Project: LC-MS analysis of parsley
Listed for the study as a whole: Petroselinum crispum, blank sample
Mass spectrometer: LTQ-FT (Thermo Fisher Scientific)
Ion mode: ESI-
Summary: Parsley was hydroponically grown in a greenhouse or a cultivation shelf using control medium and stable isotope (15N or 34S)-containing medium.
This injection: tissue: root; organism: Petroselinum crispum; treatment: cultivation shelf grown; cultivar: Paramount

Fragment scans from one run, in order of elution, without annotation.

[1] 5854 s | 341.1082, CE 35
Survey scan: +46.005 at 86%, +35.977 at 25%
>50%:
179.0243,323.3990
15-50%:
297.1989
<15%:
100.9330,113.0687,142.9900,160.8818,183.1110,200.0837,221.1805,239.8537,251.1387,253.1179,285.1134,295.1600,298.2202,299.0411,321.7900

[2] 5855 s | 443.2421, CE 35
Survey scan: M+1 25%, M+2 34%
>50%:
371.3781,387.2898,399.3812,407.2996,425.0411
15-50%:
193.1489,207.0913,271.1887,272.7465,337.2534,397.3304,426.1782
<15%:
171.1456,211.0605,232.1066,239.1493,293.3042,342.2095

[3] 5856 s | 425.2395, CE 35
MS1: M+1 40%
>50%:
353.3424,407.4193
15-50%:
236.9150,245.1935,334.8868,349.3068,356.7845,381.4481,393.1417
<15%:
270.1255,310.0580,327.3379,341.0804,363.3606,380.2094,383.3293,388.1750,389.3507

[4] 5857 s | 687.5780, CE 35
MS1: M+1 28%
>50%:
641.7809
15-50%:
669.4667
<15%:
357.1992,376.0652,431.4193,511.5988,517.4173,541.5101,584.3932,605.9339,643.4635,649.3163,650.5340,651.2303,652.6254,670.6019,671.3517,683.3229

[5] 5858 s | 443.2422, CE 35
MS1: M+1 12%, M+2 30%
>50%:
387.3216,399.3946,425.3503
15-50%:
132.0952,211.0992,277.3114,293.2142,371.4153,396.8392,397.4900,407.3327,415.3374,424.3145
<15%:
209.2007,241.8466,324.7488,335.2941,389.2614

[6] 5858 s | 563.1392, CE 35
>50%:
269.1277
15-50%:
431.2768
<15%:
255.1918,311.2212,352.2939,413.3139,439.8401,443.1183,503.4102,519.7156,520.6118,527.4004,529.3722,544.4628,545.3637,560.3089,561.1791

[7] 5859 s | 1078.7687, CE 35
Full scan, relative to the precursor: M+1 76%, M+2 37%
>50%:
750.5764
15-50%:
748.6140,749.5337
<15%:
382.2472,412.0196,496.9716,676.3967,773.6924,854.5632,1018.5833,1044.6198,1062.2375

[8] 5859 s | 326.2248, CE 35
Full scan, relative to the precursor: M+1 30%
>50%:
134.9876
15-50%:
174.0351,189.1994,242.0499,257.2774,258.2885,282.1712,308.1656
<15%:
149.1531,159.9207,175.1580,182.9576,184.0095,185.0567,186.2160,197.0045,287.6886,310.2014

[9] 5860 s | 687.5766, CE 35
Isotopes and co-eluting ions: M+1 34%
>50%:
641.7376
<15%:
269.3010,389.9221,398.2966,527.6490,535.5703,548.3016,569.3421,603.1997,609.4183,626.8442,643.2851,644.2230,655.6602,669.3930,671.0250,672.4738,680.9074

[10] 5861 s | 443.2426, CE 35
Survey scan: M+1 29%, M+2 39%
>50%:
387.3775,399.3390,424.7481,425.4254
15-50%:
185.0450,193.2336,207.0229,275.1930,293.1998,329.1713,337.3097,353.3792,355.3891,371.3751,388.7606,397.3307,407.2416,413.3718

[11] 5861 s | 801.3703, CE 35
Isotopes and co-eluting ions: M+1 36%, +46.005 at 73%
>50%:
269.1161,669.4437
15-50%:
470.2649,545.2403,563.3004
<15%:
377.0761,401.0382,426.9709,443.4561,456.1833,603.9645,632.5132,647.4991,670.4312,746.6634,757.2925,781.9608,783.4395

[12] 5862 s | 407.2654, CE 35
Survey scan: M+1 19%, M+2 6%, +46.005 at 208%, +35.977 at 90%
>50%:
389.3437
<15%:
343.4572

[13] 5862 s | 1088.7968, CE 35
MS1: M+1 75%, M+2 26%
>50%:
655.5131,988.0350,1043.8391
15-50%:
603.2354,635.4417,758.6520,759.6492,941.3973,1042.6385,1045.4777
<15%:
820.9812,981.8259,1017.8534,1073.3087

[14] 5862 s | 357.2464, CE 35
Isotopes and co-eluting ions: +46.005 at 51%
>50%:
339.2137
15-50%:
341.3619
<15%:
171.0170,187.0551,201.1648,214.8456,229.2160,243.2400,244.9427,257.2508,269.1846,270.0941,271.2176,285.2047,297.1604,299.2995,310.9099,323.3847

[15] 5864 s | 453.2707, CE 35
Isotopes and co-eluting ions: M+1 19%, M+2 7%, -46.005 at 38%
>50%:
407.3796
<15%:
435.1425

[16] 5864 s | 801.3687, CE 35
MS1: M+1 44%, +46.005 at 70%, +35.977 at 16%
>50%:
269.1648
15-50%:
563.2836,669.5598
<15%:
268.1164,270.2939,311.0555,443.3442,455.2345,456.2361,470.4371,545.1505,651.5101,663.6224,670.8245,743.3943,757.5491,782.7004,783.5963

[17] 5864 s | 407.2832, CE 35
>50%:
389.3451
<15%:
329.3708,343.3315

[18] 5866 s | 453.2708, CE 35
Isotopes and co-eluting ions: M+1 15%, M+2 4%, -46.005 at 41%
>50%:
407.3461
<15%:
435.0430

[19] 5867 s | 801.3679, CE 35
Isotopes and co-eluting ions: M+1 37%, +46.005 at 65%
>50%:
269.1204
15-50%:
563.2600,669.4030
<15%:
413.1235,437.5322,443.0858,455.7049,456.4041,468.3480,468.9996,470.2877,471.0607,545.0771,651.2346,674.4603,741.1763,757.6213,783.3138

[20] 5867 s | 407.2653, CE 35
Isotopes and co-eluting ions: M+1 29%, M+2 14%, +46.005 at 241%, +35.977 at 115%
>50%:
389.3637
<15%:
343.3279

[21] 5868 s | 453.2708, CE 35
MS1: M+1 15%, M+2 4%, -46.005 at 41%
>50%:
408.3674
<15%:
435.8584,437.4345

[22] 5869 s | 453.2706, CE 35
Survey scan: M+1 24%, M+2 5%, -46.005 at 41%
>50%:
407.3357
<15%:
434.9050

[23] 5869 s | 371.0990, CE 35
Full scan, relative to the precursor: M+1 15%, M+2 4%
>50%:
112.9010,353.1434
<15%:
137.0919,188.9439,191.7902,207.0964,209.1892,217.0258,277.3316,291.2538,299.2872,301.1515,324.9060,327.2734,343.1341,351.6946,355.3905,369.2062

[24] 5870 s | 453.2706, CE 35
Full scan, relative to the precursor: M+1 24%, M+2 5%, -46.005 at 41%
>50%:
408.4435
<15%:
435.9039

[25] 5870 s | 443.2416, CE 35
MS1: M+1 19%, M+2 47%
>50%:
381.1343
15-50%:
387.2961,401.1932,427.1375,429.3039
<15%:
209.1008,223.8743,279.2183,317.2465,339.4198,356.4314,388.3419,389.7028,390.3820,400.2636,403.7912,409.3318,430.4579

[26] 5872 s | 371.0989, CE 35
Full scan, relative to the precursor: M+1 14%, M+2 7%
>50%:
112.8975
15-50%:
353.1815
<15%:
194.2196,207.1040,209.1452,216.9980,255.2476,265.3044,286.1055,291.2019,301.2861,315.1626,324.8538,327.3723,335.2581,339.1590,354.0565,355.3052

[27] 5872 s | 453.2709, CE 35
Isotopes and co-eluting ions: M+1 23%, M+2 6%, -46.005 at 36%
>50%:
408.3789
15-50%:
407.4962
<15%:
435.1684,436.0930

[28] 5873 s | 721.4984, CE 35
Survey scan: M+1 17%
>50%:
255.3083
15-50%:
391.3569,465.3798
<15%:
227.2838,434.0770,483.1969,483.8033,553.6307,567.3221,607.4407,615.1652,637.1931,661.3452,668.5571,676.2925,689.2781,703.5771,704.3803

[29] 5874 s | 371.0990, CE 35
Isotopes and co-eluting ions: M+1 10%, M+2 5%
>50%:
112.8535,353.1204
<15%:
124.9668,189.0027,192.0089,206.9960,209.0537,268.9061,283.1232,293.2906,308.7527,311.2693,313.2964,324.7271,329.3940,335.0086,343.1419,355.2996

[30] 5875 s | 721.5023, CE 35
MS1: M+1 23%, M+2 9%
>50%:
391.3094
15-50%:
269.2924,311.0577,421.7258,465.4391,483.4700,494.6886,532.8555,615.4990,635.2850,676.8572,677.6481,678.4162,683.5865,703.5790,704.3211,717.3614
<15%:
473.1743

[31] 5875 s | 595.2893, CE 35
>50%:
315.1100,531.0959,577.4269
15-50%:
222.9386,241.0436,259.1539,279.2217,333.1124,415.4216,541.5685,550.9832,559.4339,563.2545,578.5706,580.4783
<15%:
295.2075,527.2730,576.6800

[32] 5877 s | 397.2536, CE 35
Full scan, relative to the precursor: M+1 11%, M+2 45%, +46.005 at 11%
>50%:
325.3143,343.3866,378.9679
15-50%:
335.3776,353.2930,354.2312,361.3070,380.0176
<15%:
195.2194,214.9080,259.1989,327.6622,329.2556,339.7394,355.4243,359.3435,362.0221,365.3062

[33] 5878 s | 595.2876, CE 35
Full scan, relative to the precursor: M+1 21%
>50%:
241.0049,315.1716,527.5593,530.9752,551.4096,577.5187
15-50%:
223.0139,313.3154,437.6746,466.4399,499.1860,541.0606,549.2905,579.6173
<15%:
405.4197,450.7631,533.3397,535.6679

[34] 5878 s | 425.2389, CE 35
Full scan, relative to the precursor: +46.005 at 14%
>50%:
331.3754,381.3877,406.9810
15-50%:
169.1346,215.2558,241.0571,245.2887,256.2601,295.0128,335.2657,341.2607,353.2196,364.8959,370.9209,389.3834,392.2777,410.0936,412.0345

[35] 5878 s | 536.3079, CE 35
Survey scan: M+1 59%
>50%:
468.4022,518.2280,521.5721
15-50%:
364.1996,384.2416,392.2020,408.4952,491.9205,492.8748,493.9616,498.4207,517.5063,519.1758
<15%:
253.9027,432.4991,479.6730,490.3400,504.3936

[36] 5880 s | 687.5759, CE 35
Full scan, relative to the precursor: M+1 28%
>50%:
641.8053
<15%:
345.1252,373.2092,419.4508,433.9316,465.5287,502.5629,601.3114,625.7407,627.2413,642.7973,643.4286,654.5506,668.7412,669.6006,670.2653,671.0573,672.4141

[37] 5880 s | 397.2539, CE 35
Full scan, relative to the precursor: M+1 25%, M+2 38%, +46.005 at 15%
>50%:
343.2827,379.1509
15-50%:
353.3015,359.2657,380.1174
<15%:
168.8298,253.1885,254.1015,314.9364,339.3257,341.1869,351.2589,354.1750,355.2423,368.8922,377.3812,381.0447,382.1423

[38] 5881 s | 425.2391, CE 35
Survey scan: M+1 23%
>50%:
407.1660
15-50%:
355.1349,363.1685,379.2141
<15%:
154.8335,246.1719,259.1962,297.2604,307.1278,311.2063,321.8867,331.3854,377.6852,381.3090,388.7978,397.8216,405.0927,408.1136

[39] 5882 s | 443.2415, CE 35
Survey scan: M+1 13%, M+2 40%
>50%:
387.3640,425.1490
15-50%:
293.0740,383.3645,399.4687,414.4395,415.3181,426.4857
<15%:
259.1584,277.2614,283.1763,335.1402,375.2003,380.3187,407.3949,408.3677,411.5046,438.3534

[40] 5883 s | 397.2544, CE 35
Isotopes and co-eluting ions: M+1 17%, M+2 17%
>50%:
343.3857
15-50%:
325.3661,379.2094,379.8955
<15%:
195.0370,279.0611,322.9268,329.2475,335.1237,335.8306,351.2236,353.2561,354.2582,355.1969,356.8331,361.0276,366.9111,373.9435

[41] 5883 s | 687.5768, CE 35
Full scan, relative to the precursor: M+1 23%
>50%:
641.7451
<15%:
280.2263,420.7947,433.0313,449.7034,538.1193,542.3019,571.4769,603.4278,604.1049,606.2358,618.3365,624.2363,626.5685,627.4420,659.1706,669.3773,671.2878

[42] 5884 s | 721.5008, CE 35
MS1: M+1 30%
>50%:
255.2825
15-50%:
483.5104,675.0931
<15%:
391.1980,465.3666,485.3080,611.9522,619.3579,633.8179,640.1075,647.4841,659.9229,660.9057,661.7312,676.4362,677.5123,685.3248,702.6748

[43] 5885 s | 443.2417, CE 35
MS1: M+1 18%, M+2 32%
>50%:
387.3858,407.3923,425.4292
15-50%:
397.2553,398.8643,414.2436
<15%:
176.0421,226.8961,295.3465,329.2716,335.3170,337.2514,353.3974,355.1490,371.0539,389.3107,411.4209,427.4574

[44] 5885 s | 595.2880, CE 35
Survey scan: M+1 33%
>50%:
223.1029,240.8051,315.1725,531.0696,577.5086,578.4340
15-50%:
259.1401,279.1853,333.2986,337.3591,386.3699,433.2601,514.7068,527.5167,541.5992,550.6865,558.7797,576.7963

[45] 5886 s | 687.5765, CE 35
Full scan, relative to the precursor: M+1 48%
>50%:
641.6249
<15%:
247.3078,434.0427,448.1690,497.1732,557.8381,603.1531,609.5506,611.5784,626.4539,643.0678,643.9730,645.2616,651.3386,658.3684,659.5423,668.9813,670.4167

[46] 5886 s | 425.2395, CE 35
>50%:
381.2169,407.0156
15-50%:
233.0664,269.0391,300.9316,341.2413,353.4031,361.9599,363.2971,371.1133,379.3698,397.2780,405.0602,408.9478
<15%:
185.0651,300.0944,378.7289,392.7906

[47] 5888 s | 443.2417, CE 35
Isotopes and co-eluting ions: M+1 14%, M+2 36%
>50%:
387.4049
15-50%:
353.3207,371.1170,399.2781,407.4553,425.4317
<15%:
193.2282,297.2556,314.8904,327.4082,369.3302,373.7223,381.3096,383.1888,389.4245,401.3531,414.7562,426.3619

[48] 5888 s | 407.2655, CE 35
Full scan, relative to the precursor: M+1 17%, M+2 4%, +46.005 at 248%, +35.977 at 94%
>50%:
389.3459
<15%:
329.3150,343.2464

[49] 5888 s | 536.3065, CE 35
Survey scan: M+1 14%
>50%:
519.5545,521.6172
15-50%:
172.9539,223.0352,243.9083,277.1275,285.1970,400.3495,420.0225,468.5454,472.3305,476.3230,480.2938,491.6985,498.1567,500.1486,517.4363,520.2968

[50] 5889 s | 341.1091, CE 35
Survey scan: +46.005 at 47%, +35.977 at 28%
>50%:
178.9232,322.3680,323.2563
15-50%:
161.0215,297.0550,325.3083
<15%:
100.9690,112.9122,130.9364,143.0248,199.1179,206.9759,239.2006,255.2560,257.1881,285.0378,295.2079,296.1070

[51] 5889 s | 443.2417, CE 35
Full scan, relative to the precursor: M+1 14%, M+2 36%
>50%:
381.0612
15-50%:
400.9619,418.2760,427.2376
<15%:
207.1086,240.0202,271.3098,353.3108,355.2267,356.8754,375.8064,389.2635,391.3447,399.1770,407.4333,409.3659,425.3601,428.1318

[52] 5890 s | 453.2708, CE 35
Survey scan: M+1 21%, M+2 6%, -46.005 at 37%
>50%:
407.4379
<15%:
434.5765,435.1837

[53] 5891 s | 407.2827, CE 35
>50%:
389.3496
<15%:
343.3148

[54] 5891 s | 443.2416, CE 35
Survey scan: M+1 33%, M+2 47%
>50%:
381.0845
15-50%:
353.3431
<15%:
241.1269,259.1418,298.2455,313.1364,337.3310,355.0798,356.2939,388.4071,389.3608,399.2514,400.4791,407.2904,409.4445,417.3353,427.3826,429.3357

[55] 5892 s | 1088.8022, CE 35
>50%:
873.2118,1043.7111,1058.5775
15-50%:
425.1661,476.0697,713.5427,729.6059,758.5360,1044.9611,1072.8921
<15%:
571.4073,771.5039,835.5002,982.8340,1042.6565,1051.7344,1067.4165,1071.7064

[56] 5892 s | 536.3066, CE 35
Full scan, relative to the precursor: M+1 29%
>50%:
468.4146,490.4442,520.8684
15-50%:
246.0058,272.9366,311.2030,313.0927,339.6729,447.4780,452.1097,476.2881,492.5948,494.5334,498.2388,516.3755,517.3698,519.3755,521.5194

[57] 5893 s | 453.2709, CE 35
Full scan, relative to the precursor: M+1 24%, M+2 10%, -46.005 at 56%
>50%:
407.3642
<15%:
435.0952

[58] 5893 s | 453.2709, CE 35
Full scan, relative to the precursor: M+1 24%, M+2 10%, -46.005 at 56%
>50%:
408.4268
<15%:
407.2314,436.0992

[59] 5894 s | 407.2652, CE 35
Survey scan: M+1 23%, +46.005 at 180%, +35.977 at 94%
>50%:
389.3427
<15%:
343.4234

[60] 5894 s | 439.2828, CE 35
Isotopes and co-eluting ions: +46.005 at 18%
>50%:
421.2511
15-50%:
395.4036
<15%:
168.9485,209.1449,271.2078,273.2621,287.0780,297.3184,316.1476,317.3609,352.1103,352.9507,367.2362,377.3938,393.1556,396.3326,404.2008,409.3517
